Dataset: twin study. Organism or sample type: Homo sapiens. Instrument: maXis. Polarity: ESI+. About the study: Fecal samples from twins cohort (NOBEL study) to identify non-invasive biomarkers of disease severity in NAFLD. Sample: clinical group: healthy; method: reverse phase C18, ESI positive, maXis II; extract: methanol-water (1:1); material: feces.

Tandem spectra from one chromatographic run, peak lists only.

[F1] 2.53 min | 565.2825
# Mass,rel_int %
117.073,5
120.081,8
138.062,5
141.069,8
221.094,8
225.064,5
251.118,9
303.136,6
318.181,7
320.118,5
322.148,5
412.145,7
482.709,5
544.207,5
562.275,8
563.230,7
563.262,13
565.281,100

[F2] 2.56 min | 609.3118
# Mass,rel_int %
83.069,3
86.095,4
95.014,3
116.070,5
120.082,4
205.130,4
233.153,3
300.056,3
367.116,3
377.182,3
387.212,3
420.156,3
429.753,4
466.231,3
549.160,3
560.239,3
606.221,4
609.312,100

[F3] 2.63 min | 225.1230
# Mass,rel_int %
83.047,8
111.044,7
137.070,44
138.078,8
138.115,13
140.004,10
151.088,8
151.118,7
152.092,7
153.098,12
155.068,9
181.139,7
182.984,6
192.036,9
195.057,6
200.080,6
207.105,9
225.125,100

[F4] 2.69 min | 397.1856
# Mass,rel_int %
144.077,7
215.179,7
231.107,5
259.170,15
261.188,11
272.124,8
287.164,60
288.171,13
305.180,18
333.171,61
334.169,12
361.163,100
362.168,16
379.177,31
380.178,13
382.134,6
395.130,6
395.236,5

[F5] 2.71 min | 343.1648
# Mass,rel_int %
93.051,13
96.044,42
97.049,11
113.100,10
120.079,42
146.060,27
170.048,10
199.077,10
212.089,10
229.146,11
295.210,12
299.109,25
299.144,10
300.070,12
325.109,13
327.084,14
341.204,15
343.167,100

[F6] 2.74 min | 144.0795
# Mass,rel_int %
107.085,4
115.056,5
117.070,15
141.057,4
142.048,4
144.080,100

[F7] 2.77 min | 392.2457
# Mass,rel_int %
86.096,6
115.050,7
117.068,5
120.082,7
135.080,4
145.065,9
163.078,19
180.102,26
195.096,6
195.134,5
233.166,20
277.075,5
295.149,4
374.215,4
375.220,5
390.164,6
390.203,7
392.243,100

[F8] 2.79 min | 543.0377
# Mass,rel_int %
178.032,6
184.060,7
191.955,7
265.004,25
266.010,46
267.001,13
268.008,14
274.997,11
276.002,10
276.998,7
293.989,27
295.985,9
311.995,13
313.997,6
355.970,100
356.977,21
357.966,47
358.973,7

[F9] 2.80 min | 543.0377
# Mass,rel_int %
191.951,4
265.001,12
266.010,20
267.002,4
268.009,8
275.001,7
276.008,6
293.990,10
295.986,3
310.993,3
311.997,10
313.998,4
355.971,100
356.973,23
357.971,44
358.973,9
359.966,3
543.036,11

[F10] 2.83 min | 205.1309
# Mass,rel_int %
77.006,3
134.071,3
163.113,3
178.124,20
179.118,3
188.027,3
195.072,6
196.132,3
200.055,3
205.132,100

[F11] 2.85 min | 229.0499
# Mass,rel_int %
103.052,5
125.095,5
128.062,8
129.068,4
131.064,9
132.103,6
139.053,3
157.061,15
171.080,6
184.050,7
184.087,14
185.059,18
187.073,6
195.046,4
195.943,5
201.048,4
217.126,3
229.050,100

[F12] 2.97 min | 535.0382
# Mass,rel_int %
120.075,14
133.071,13
144.084,12
183.952,19
188.073,56
201.961,39
255.112,12
278.984,13
293.955,33
300.995,20
302.988,100
303.979,23
348.976,49
349.980,20
429.326,12
500.146,16
533.329,12
535.037,89

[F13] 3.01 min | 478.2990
# Mass,rel_int %
144.087,3
178.162,3
187.149,3
221.131,5
268.102,3
275.054,3
276.145,3
347.192,3
364.300,5
380.334,100
381.333,29
384.249,3
398.342,24
399.371,4
423.304,3
458.357,4
476.369,5
478.302,73

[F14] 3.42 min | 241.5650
# Mass,rel_int %
101.006,23
114.038,30
142.038,24
142.067,71
174.062,20
175.094,18
180.040,14
180.964,15
186.867,14
188.071,100
189.025,22
189.066,15
190.032,50
192.090,16
195.092,18
213.091,18
217.092,22
237.048,16

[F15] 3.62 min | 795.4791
# Mass,rel_int %
83.081,3
132.099,3
193.126,3
203.939,3
256.074,3
269.106,3
281.093,3
332.104,3
367.121,3
387.262,3
409.235,100
410.238,35
411.238,15
435.171,3
546.180,3
573.254,3
660.638,3
776.364,3

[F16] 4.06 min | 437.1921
# Mass,rel_int %
126.067,11
157.102,9
163.105,9
185.022,9
187.027,7
219.169,9
223.131,8
246.162,10
273.231,7
303.184,7
311.150,12
345.196,10
381.300,8
399.321,12
403.164,9
417.314,9
435.322,8
437.196,100

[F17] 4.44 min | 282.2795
# Mass,rel_int %
93.070,13
95.087,10
155.144,5
178.942,7
184.172,8
193.911,9
202.046,6
214.955,8
252.264,9
260.030,4
264.262,7
264.282,12
265.227,8
282.282,100

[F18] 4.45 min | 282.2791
# Mass,rel_int %
97.095,11
123.123,17
147.112,6
164.973,10
166.128,14
168.095,14
179.139,8
203.172,11
207.027,13
252.272,10
264.263,10
282.280,100

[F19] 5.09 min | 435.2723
# Mass,rel_int %
121.103,15
122.034,15
125.072,11
182.056,19
195.065,17
209.075,18
214.042,14
224.101,11
266.149,19
317.172,21
319.196,13
345.181,13
347.188,100
417.211,14
417.249,14
433.250,21
433.349,12
435.272,12

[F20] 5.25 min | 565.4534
# Mass,rel_int %
81.068,19
107.087,13
121.102,10
137.130,10
149.131,26
159.121,10
163.150,11
195.136,18
196.144,9
205.159,15
205.196,9
223.169,9
249.194,12
263.193,19
323.271,23
341.285,18
359.293,100
360.302,14

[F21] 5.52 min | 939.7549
# Mass,rel_int %
321.210,28
322.212,4
339.222,100
340.223,25
341.226,3
345.235,5
357.231,81
358.233,16
361.223,3
375.243,27
376.247,4
639.487,100
640.412,2
640.491,27
641.494,7

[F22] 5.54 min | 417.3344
# Mass,rel_int %
95.083,5
111.116,9
123.122,6
137.058,38
139.149,5
163.075,7
165.091,11
177.088,14
189.078,5
191.109,5
207.100,25
217.122,7
235.133,9
375.242,6
399.311,16
401.335,5
415.318,5
417.337,100

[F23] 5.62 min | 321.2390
# Mass,rel_int %
123.086,4
133.063,6
149.141,9
152.115,9
166.076,7
185.147,10
187.004,9
192.100,7
229.192,6
236.062,5
238.167,12
265.248,8
283.258,6
302.290,7
319.255,7
319.310,6
321.241,100

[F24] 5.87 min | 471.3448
# Mass,rel_int %
121.103,5
136.117,4
161.137,9
226.177,6
234.181,7
253.163,5
308.258,7
321.280,6
322.281,5
355.210,4
403.289,6
408.134,5
410.348,6
448.033,6
463.816,6
468.330,8
469.353,10
471.349,100

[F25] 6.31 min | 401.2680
# Mass,rel_int %
81.069,7
125.012,7
146.046,10
151.078,4
155.008,7
156.895,7
205.190,4
215.890,7
229.049,4
299.230,8
320.294,6
383.218,4
399.183,5
401.267,100

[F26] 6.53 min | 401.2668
# Mass,rel_int %
87.043,1
121.099,1
125.020,2
131.091,1
171.110,1
179.963,1
184.188,1
202.989,2
207.062,1
211.143,1
223.170,1
255.148,1
292.237,1
300.241,1
303.231,1
343.258,1
399.249,1
401.267,100

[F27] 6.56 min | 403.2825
# Mass,rel_int %
103.122,2
108.091,2
111.008,1
119.081,2
125.020,3
140.067,1
153.075,1
157.105,1
161.091,1
219.138,2
259.963,1
271.206,1
343.253,1
371.201,1
384.342,1
401.266,50
401.336,2
403.283,100

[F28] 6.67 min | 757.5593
# Mass,rel_int %
125.022,3
375.251,3
376.263,2
377.265,79
378.273,20
379.271,3
401.265,19
402.266,4
403.282,100
404.241,3
404.285,26
405.287,6

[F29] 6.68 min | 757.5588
# Mass,rel_int %
377.266,73
378.269,16
379.271,3
401.266,9
402.271,4
403.283,100
404.285,18

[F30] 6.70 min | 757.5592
# Mass,rel_int %
377.266,97
378.270,23
401.266,19
402.272,4
403.281,100
404.288,27
405.287,3
